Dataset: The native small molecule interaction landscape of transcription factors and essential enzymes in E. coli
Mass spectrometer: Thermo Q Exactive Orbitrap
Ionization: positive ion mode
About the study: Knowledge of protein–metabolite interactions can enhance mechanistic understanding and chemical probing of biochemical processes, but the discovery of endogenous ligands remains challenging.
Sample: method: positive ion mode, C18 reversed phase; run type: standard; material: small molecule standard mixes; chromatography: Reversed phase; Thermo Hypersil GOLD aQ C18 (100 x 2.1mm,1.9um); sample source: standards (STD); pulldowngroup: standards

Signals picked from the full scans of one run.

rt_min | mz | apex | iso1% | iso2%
1.74 | 204.980 | 1.7e5 | - | -
1.74 | 286.894 | 1.5e5 | - | -
1.74 | 189.993 | 9.9e4 | - | -
1.74 | 292.954 | 9.3e4 | - | -
1.74 | 175.018 | 8.1e4 | - | -
1.74 | 186.969 | 7.3e4 | - | -
1.74 | 338.889 | 6.8e4 | - | -
1.74 | 200.985 | 6.7e4 | - | -
1.74 | 193.029 | 4.9e4 | - | -
1.74 | 222.991 | 4.3e4 | - | -
1.76 | 210.969 | 2.4e5 | - | -
1.76 | 326.938 | 2.2e5 | - | -
1.76 | 344.949 | 2.2e5 | - | -
1.76 | 182.974 | 1.9e5 | - | -
1.76 | 355.892 | 1.9e5 | - | -
1.76 | 231.045 | 1.8e5 | - | -
1.76 | 241.987 | 1.8e5 | - | -
1.76 | 227.013 | 1.3e5 | - | -
1.76 | 245.024 | 1.2e5 | - | -
1.76 | 255.008 | 1.1e5 | - | -
1.76 | 255.967 | 1.0e5 | - | -
1.76 | 356.900 | 1.0e5 | - | -
1.76 | 246.946 | 1.0e5 | - | -
1.76 | 241.002 | 9.6e4 | - | -
1.76 | 270.990 | 9.4e4 | - | -
1.76 | 224.985 | 8.9e4 | - | -
1.76 | 358.964 | 8.7e4 | - | -
1.76 | 213.034 | 8.4e4 | - | -
1.76 | 254.979 | 8.1e4 | - | -
1.76 | 236.969 | 5.4e4 | - | -
1.76 | 227.971 | 4.5e4 | - | -
1.78 | 393.011 | 3.4e5 | - | -
1.78 | 459.023 | 3.1e5 | - | -
1.78 | 447.072 | 2.9e5 | - | -
1.78 | 558.948 | 2.7e5 | - | -
1.78 | 540.937 | 2.5e5 | - | -
1.78 | 473.020 | 2.3e5 | - | -
1.78 | 429.061 | 2.3e5 | - | -
1.78 | 494.931 | 2.0e5 | - | -
1.78 | 528.986 | 2.0e5 | - | -
1.78 | 472.031 | 1.9e5 | - | -
1.78 | 393.999 | 1.8e5 | - | -
1.78 | 419.077 | 1.4e5 | - | -
1.78 | 304.974 | 1.4e5 | - | -
1.78 | 365.045 | 1.4e5 | - | -
1.78 | 363.069 | 1.3e5 | - | -
1.78 | 457.057 | 1.3e5 | - | -
1.78 | 546.997 | 1.2e5 | - | -
1.78 | 524.965 | 1.1e5 | - | -
1.78 | 250.964 | 1.0e5 | - | -
1.78 | 461.088 | 9.6e4 | - | -
1.78 | 397.045 | 7.3e4 | - | -
1.78 | 379.034 | 5.1e4 | - | -
1.78 | 292.975 | 4.5e4 | - | -
1.78 | 318.906 | 2.9e4 | - | -
1.79 | 279.917 | 1.0e5 | - | -
1.79 | 249.042 | 4.1e4 | - | -
1.79 | 377.807 | 3.7e4 | - | -
1.79 | 220.932 | 3.4e4 | - | -
1.81 | 336.837 | 3.5e4 | - | -
1.81 | 239.944 | 3.4e4 | - | -
1.81 | 511.786 | 3.1e4 | - | -
1.81 | 166.967 | 2.8e4 | - | -
1.83 | 240.938 | 8.7e4 | - | -
1.83 | 262.893 | 3.7e4 | - | -
1.83 | 481.726 | 3.7e4 | - | -
1.83 | 215.902 | 3.6e4 | - | -
1.84 | 190.964 | 6.1e4 | - | -
1.84 | 275.897 | 3.7e4 | - | -
1.84 | 205.970 | 3.6e4 | - | -
1.84 | 293.897 | 3.0e4 | - | -
1.84 | 179.000 | 3.0e4 | - | -
1.86 | 327.863 | 1.6e5 | - | -
1.86 | 320.929 | 8.0e4 | - | -
1.86 | 401.822 | 4.7e4 | - | -
1.86 | 286.880 | 3.1e4 | - | -
1.88 | 322.926 | 9.9e4 | - | -
1.88 | 466.788 | 8.4e4 | - | -
1.88 | 177.102 | 8.2e4 | - | -
1.88 | 579.416 | 7.7e4 | - | -
1.88 | 239.024 | 6.3e4 | - | -
1.88 | 355.223 | 4.8e4 | - | -
1.88 | 482.833 | 4.2e4 | - | -
1.88 | 379.806 | 4.1e4 | - | -
1.88 | 160.076 | 4.0e4 | - | -
1.88 | 326.848 | 3.0e4 | - | -
1.88 | 438.825 | 2.9e4 | - | -
1.88 | 178.893 | 2.8e4 | - | -
1.90 | 250.933 | 5.7e4 | - | -
1.90 | 386.821 | 4.8e4 | - | -
1.90 | 438.793 | 3.0e4 | - | -
1.91 | 280.888 | 3.6e5 | - | -
1.91 | 217.954 | 5.6e4 | - | -
1.91 | 355.871 | 3.0e4 | - | -
1.91 | 251.925 | 3.0e4 | - | -
1.93 | 495.742 | 4.6e4 | - | -
1.93 | 380.882 | 3.7e4 | - | -
1.95 | 195.875 | 8.0e4 | - | -
1.95 | 267.871 | 3.0e4 | - | -
1.96 | 436.800 | 3.5e4 | - | -
1.96 | 213.886 | 3.4e4 | - | -
1.96 | 370.924 | 3.3e4 | - | -
1.96 | 391.825 | 3.0e4 | - | -
1.98 | 320.831 | 8.4e4 | - | -
1.98 | 334.809 | 3.4e4 | - | -
2.00 | 394.808 | 7.2e4 | - | -
2.00 | 284.886 | 6.0e4 | - | -
2.00 | 480.768 | 3.8e4 | - | -
2.00 | 224.899 | 2.8e4 | - | -
2.02 | 178.964 | 3.3e5 | - | -
2.02 | 254.889 | 2.2e5 | - | -
2.02 | 231.970 | 4.9e4 | - | -
2.02 | 316.856 | 3.8e4 | - | -
2.04 | 267.938 | 7.1e4 | - | -
2.04 | 288.925 | 5.6e4 | - | -
2.04 | 220.906 | 5.5e4 | - | -
2.05 | 225.886 | 3.4e4 | - | -
2.07 | 283.175 | 8.7e4 | - | -
2.07 | 311.139 | 7.9e4 | - | -
2.07 | 422.840 | 3.4e4 | - | -
2.07 | 300.202 | 3.1e4 | - | -
2.07 | 279.891 | 2.9e4 | - | -
2.09 | 273.055 | 3.0e5 | - | -
2.09 | 344.985 | 2.9e5 | - | -
2.09 | 359.022 | 2.5e5 | - | -
2.09 | 352.904 | 2.3e5 | 16 | -
2.09 | 330.970 | 2.1e5 | - | -
2.09 | 239.000 | 2.1e5 | - | -
2.09 | 250.984 | 2.1e5 | - | -
2.09 | 336.932 | 2.1e5 | - | -
2.09 | 305.027 | 2.0e5 | - | -
2.09 | 208.990 | 1.7e5 | - | -
2.09 | 368.920 | 1.6e5 | - | -
2.09 | 178.979 | 1.6e5 | - | -
2.09 | 259.076 | 1.4e5 | - | -
2.09 | 390.936 | 1.4e5 | - | -
2.09 | 440.879 | 1.4e5 | - | -
2.09 | 384.931 | 1.3e5 | - | -
2.09 | 284.988 | 1.2e5 | - | -
2.09 | 354.943 | 1.1e5 | - | -
2.09 | 302.999 | 1.1e5 | - | -
2.09 | 227.050 | 1.0e5 | - | -
2.09 | 358.964 | 1.0e5 | - | -
2.09 | 234.969 | 9.7e4 | - | -
2.09 | 270.019 | 9.3e4 | - | -
2.09 | 312.959 | 9.3e4 | - | -
2.09 | 430.919 | 8.6e4 | - | -
2.09 | 255.018 | 5.8e4 | - | -
2.09 | 206.974 | 5.5e4 | - | -
2.09 | 340.954 | 4.9e4 | - | -
2.09 | 442.843 | 3.9e4 | - | -
2.16 | 200.852 | 2.8e4 | - | -
2.18 | 255.099 | 1.7e5 | - | -
2.19 | 244.975 | 2.3e5 | - | -
2.19 | 215.013 | 2.1e5 | - | -
2.19 | 286.967 | 1.9e5 | - | -
2.19 | 243.008 | 1.8e5 | - | -
2.19 | 236.948 | 1.7e5 | - | -
2.19 | 342.933 | 1.5e5 | - | -
2.19 | 257.982 | 1.4e5 | - | -
2.19 | 155.034 | 1.3e5 | - | -
2.19 | 374.959 | 1.2e5 | - | -
2.19 | 228.980 | 1.1e5 | - | -
2.19 | 199.018 | 1.1e5 | - | -
2.19 | 238.984 | 1.1e5 | - | -
2.19 | 326.889 | 1.1e5 | - | -
2.19 | 354.884 | 1.1e5 | - | -
2.19 | 371.887 | 9.7e4 | - | -
2.19 | 254.959 | 9.3e4 | - | -
2.19 | 360.944 | 8.8e4 | - | -
2.19 | 385.902 | 8.0e4 | - | -
2.19 | 344.899 | 7.4e4 | - | -
2.19 | 210.992 | 7.2e4 | - | -
2.19 | 271.962 | 6.1e4 | - | -
2.19 | 272.970 | 5.9e4 | - | -
2.19 | 370.899 | 5.6e4 | - | -
2.19 | 442.858 | 5.6e4 | - | -
2.19 | 224.969 | 5.5e4 | - | -
2.19 | 356.949 | 5.1e4 | - | -
2.19 | 386.910 | 4.8e4 | - | -
2.19 | 224.997 | 4.8e4 | - | -
2.19 | 165.015 | 4.5e4 | - | -
2.19 | 254.995 | 4.5e4 | - | -
2.19 | 269.011 | 4.3e4 | - | -
2.19 | 206.958 | 4.3e4 | - | -
2.19 | 271.998 | 3.9e4 | - | -
2.19 | 268.975 | 3.4e4 | - | -
2.19 | 263.003 | 3.4e4 | - | -
2.19 | 197.002 | 3.0e4 | - | -
2.21 | 258.990 | 2.9e5 | - | -
2.21 | 268.934 | 2.5e5 | - | -
2.21 | 276.893 | 8.1e4 | - | -
2.21 | 341.879 | 6.9e4 | - | -
2.21 | 222.970 | 6.7e4 | - | -
2.21 | 276.034 | 4.6e4 | - | -
2.21 | 273.006 | 3.8e4 | - | -
2.21 | 326.848 | 3.5e4 | - | -
2.21 | 178.873 | 3.5e4 | - | -
2.21 | 542.755 | 2.9e4 | - | -
2.21 | 256.907 | 2.8e4 | - | -
